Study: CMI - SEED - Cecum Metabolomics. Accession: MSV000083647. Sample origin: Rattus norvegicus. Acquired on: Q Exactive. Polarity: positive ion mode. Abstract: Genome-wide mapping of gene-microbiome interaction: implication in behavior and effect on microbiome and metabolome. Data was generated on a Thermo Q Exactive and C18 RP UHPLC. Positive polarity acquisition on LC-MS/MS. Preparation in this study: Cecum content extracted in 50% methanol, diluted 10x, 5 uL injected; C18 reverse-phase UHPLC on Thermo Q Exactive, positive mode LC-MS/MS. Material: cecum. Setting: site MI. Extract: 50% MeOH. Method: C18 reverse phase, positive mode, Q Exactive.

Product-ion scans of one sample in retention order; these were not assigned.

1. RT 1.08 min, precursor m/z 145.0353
+++ (25-100%): m/z 122.019
++ (5-25%): m/z 84.960; 97.008; 121.966
+ (0-5%): m/z 56.965; 98.060; 118.065

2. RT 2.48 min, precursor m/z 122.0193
+++ (25-100%): m/z 122.019
++ (5-25%): m/z 97.008; 116.966
+ (0-5%): m/z 56.043; 62.929; 67.054; 72.937; 78.997; 79.018; 79.061; 80.945; 88.023; 90.948; 91.054; 99.003; 100.024; 104.009; 120.023

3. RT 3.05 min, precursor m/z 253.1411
+++ (25-100%): m/z 253.141
++ (5-25%): m/z 206.153; 234.148
+ (0-5%): m/z 59.085; 66.911; 67.038; 225.991

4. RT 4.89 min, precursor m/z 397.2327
+++ (25-100%): m/z 62.982; 397.232
++ (5-25%): m/z 64.088; 263.748
+ (0-5%): m/z 89.093

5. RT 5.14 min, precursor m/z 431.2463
+++ (25-100%): m/z 413.233; 431.242
+ (0-5%): m/z 57.039; 229.040; 241.145; 290.743; 395.226

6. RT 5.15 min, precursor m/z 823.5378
+++ (25-100%): m/z 431.246; 449.257
++ (5-25%): m/z 74.060; 80.978; 181.977; 183.237; 254.828; 414.047; 420.771; 480.346; 593.190

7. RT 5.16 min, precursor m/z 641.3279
+++ (25-100%): m/z 212.066; 224.066; 337.150
++ (5-25%): m/z 315.168; 349.150
+ (0-5%): m/z 69.000; 225.070; 361.358; 583.583; 641.327

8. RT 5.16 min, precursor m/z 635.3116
+++ (25-100%): m/z 349.144; 367.155
++ (5-25%): m/z 148.085; 224.060; 232.011; 331.135; 350.148; 510.226; 590.968
+ (0-5%): m/z 86.877

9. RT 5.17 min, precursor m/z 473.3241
+++ (25-100%): m/z 80.948; 473.323
++ (5-25%): m/z 149.097; 187.150; 337.758; 431.249; 450.261
+ (0-5%): m/z 97.861

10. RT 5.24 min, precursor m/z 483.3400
+++ (25-100%): m/z 483.344
++ (5-25%): m/z 413.305
+ (0-5%): m/z 97.904; 141.832; 269.024; 346.930; 436.503

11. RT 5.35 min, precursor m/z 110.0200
+++ (25-100%): m/z 87.004
++ (5-25%): m/z 67.055; 72.937; 77.999; 96.009

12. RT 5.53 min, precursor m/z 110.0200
+++ (25-100%): m/z 87.004
++ (5-25%): m/z 67.055; 72.937; 77.999; 96.009
+ (0-5%): m/z 81.070

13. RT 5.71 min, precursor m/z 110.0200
+++ (25-100%): m/z 87.004
++ (5-25%): m/z 67.055; 72.937; 77.999; 96.009
+ (0-5%): m/z 81.070

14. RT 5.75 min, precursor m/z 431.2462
+++ (25-100%): m/z 413.237; 431.248
++ (5-25%): m/z 395.227; 414.241
+ (0-5%): m/z 197.836

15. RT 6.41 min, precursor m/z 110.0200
+++ (25-100%): m/z 87.004
++ (5-25%): m/z 72.937; 77.999; 96.009
+ (0-5%): m/z 67.055; 90.948

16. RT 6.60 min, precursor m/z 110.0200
+++ (25-100%): m/z 87.004
++ (5-25%): m/z 67.055; 72.937; 77.999; 96.009
+ (0-5%): m/z 81.070; 90.948

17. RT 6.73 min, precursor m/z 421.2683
+++ (25-100%): m/z 421.273
++ (5-25%): m/z 59.011; 146.981; 153.101; 321.141

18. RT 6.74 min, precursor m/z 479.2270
+++ (25-100%): m/z 80.948
++ (5-25%): m/z 421.267; 479.229
+ (0-5%): m/z 302.824; 389.880; 397.313

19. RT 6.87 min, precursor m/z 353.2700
+++ (25-100%): m/z 353.266
++ (5-25%): m/z 54.924; 80.948; 90.977; 228.945; 262.918

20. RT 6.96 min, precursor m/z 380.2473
+++ (25-100%): m/z 321.210; 339.221; 357.230
++ (5-25%): m/z 54.901; 91.013; 339.185; 340.224; 374.749

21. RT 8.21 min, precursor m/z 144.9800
+++ (25-100%): m/z 121.966
++ (5-25%): m/z 62.929; 103.955
+ (0-5%): m/z 144.982

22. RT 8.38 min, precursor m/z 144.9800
+++ (25-100%): m/z 121.966
++ (5-25%): m/z 62.929; 103.955
+ (0-5%): m/z 144.982

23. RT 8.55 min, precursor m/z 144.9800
+++ (25-100%): m/z 121.966
++ (5-25%): m/z 62.929; 103.956
+ (0-5%): m/z 144.982

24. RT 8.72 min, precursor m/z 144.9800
+++ (25-100%): m/z 121.966
++ (5-25%): m/z 62.929; 103.956
+ (0-5%): m/z 144.982

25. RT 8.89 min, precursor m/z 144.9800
+++ (25-100%): m/z 121.966
++ (5-25%): m/z 62.929; 103.956
+ (0-5%): m/z 144.982

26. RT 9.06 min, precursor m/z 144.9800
+++ (25-100%): m/z 121.966
++ (5-25%): m/z 62.929; 103.956
+ (0-5%): m/z 144.982

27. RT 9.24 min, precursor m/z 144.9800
+++ (25-100%): m/z 121.966
++ (5-25%): m/z 62.929; 103.956
+ (0-5%): m/z 144.982

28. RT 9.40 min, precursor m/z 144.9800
+++ (25-100%): m/z 121.966
++ (5-25%): m/z 62.929; 103.955

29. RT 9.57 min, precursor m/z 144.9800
+++ (25-100%): m/z 121.966
++ (5-25%): m/z 62.929; 103.956
+ (0-5%): m/z 144.982

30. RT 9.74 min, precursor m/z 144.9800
+++ (25-100%): m/z 121.966
++ (5-25%): m/z 62.929; 103.956
+ (0-5%): m/z 120.965; 144.982

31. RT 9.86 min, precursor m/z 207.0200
+++ (25-100%): m/z 115.964; 133.974
++ (5-25%): m/z 165.991; 184.001
+ (0-5%): m/z 116.972; 156.991

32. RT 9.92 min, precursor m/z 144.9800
+++ (25-100%): m/z 121.966
++ (5-25%): m/z 62.929; 103.955
+ (0-5%): m/z 120.965

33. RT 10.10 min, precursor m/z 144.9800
+++ (25-100%): m/z 121.966
++ (5-25%): m/z 62.929; 103.956
+ (0-5%): m/z 144.982

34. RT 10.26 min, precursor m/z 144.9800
+++ (25-100%): m/z 121.966
++ (5-25%): m/z 62.929; 103.956

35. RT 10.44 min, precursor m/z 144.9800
+++ (25-100%): m/z 121.966
++ (5-25%): m/z 62.929; 103.955
+ (0-5%): m/z 144.982

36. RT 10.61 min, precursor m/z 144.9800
+++ (25-100%): m/z 121.966
++ (5-25%): m/z 62.929; 103.956

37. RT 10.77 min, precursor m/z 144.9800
+++ (25-100%): m/z 121.966
++ (5-25%): m/z 62.929; 103.955
+ (0-5%): m/z 144.982

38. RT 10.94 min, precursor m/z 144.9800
+++ (25-100%): m/z 121.966
++ (5-25%): m/z 62.929; 103.956
+ (0-5%): m/z 144.982

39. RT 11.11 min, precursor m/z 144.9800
+++ (25-100%): m/z 121.966
++ (5-25%): m/z 62.929; 103.956
+ (0-5%): m/z 144.982

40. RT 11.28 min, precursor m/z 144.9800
+++ (25-100%): m/z 121.966
++ (5-25%): m/z 62.929; 103.956
+ (0-5%): m/z 144.982

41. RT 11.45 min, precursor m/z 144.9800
+++ (25-100%): m/z 121.966
++ (5-25%): m/z 62.929; 103.956
+ (0-5%): m/z 144.982

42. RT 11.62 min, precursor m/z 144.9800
+++ (25-100%): m/z 121.966
++ (5-25%): m/z 62.929; 103.956
+ (0-5%): m/z 144.982

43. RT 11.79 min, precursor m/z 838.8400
+++ (25-100%): m/z 90.977; 158.964; 226.952
++ (5-25%): m/z 362.926; 430.914
+ (0-5%): m/z 294.937

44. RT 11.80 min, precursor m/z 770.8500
+++ (25-100%): m/z 90.977; 158.964; 226.951
++ (5-25%): m/z 294.939; 362.927

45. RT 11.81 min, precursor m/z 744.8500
+++ (25-100%): m/z 64.978; 200.952
++ (5-25%): m/z 336.927
+ (0-5%): m/z 90.977; 544.035
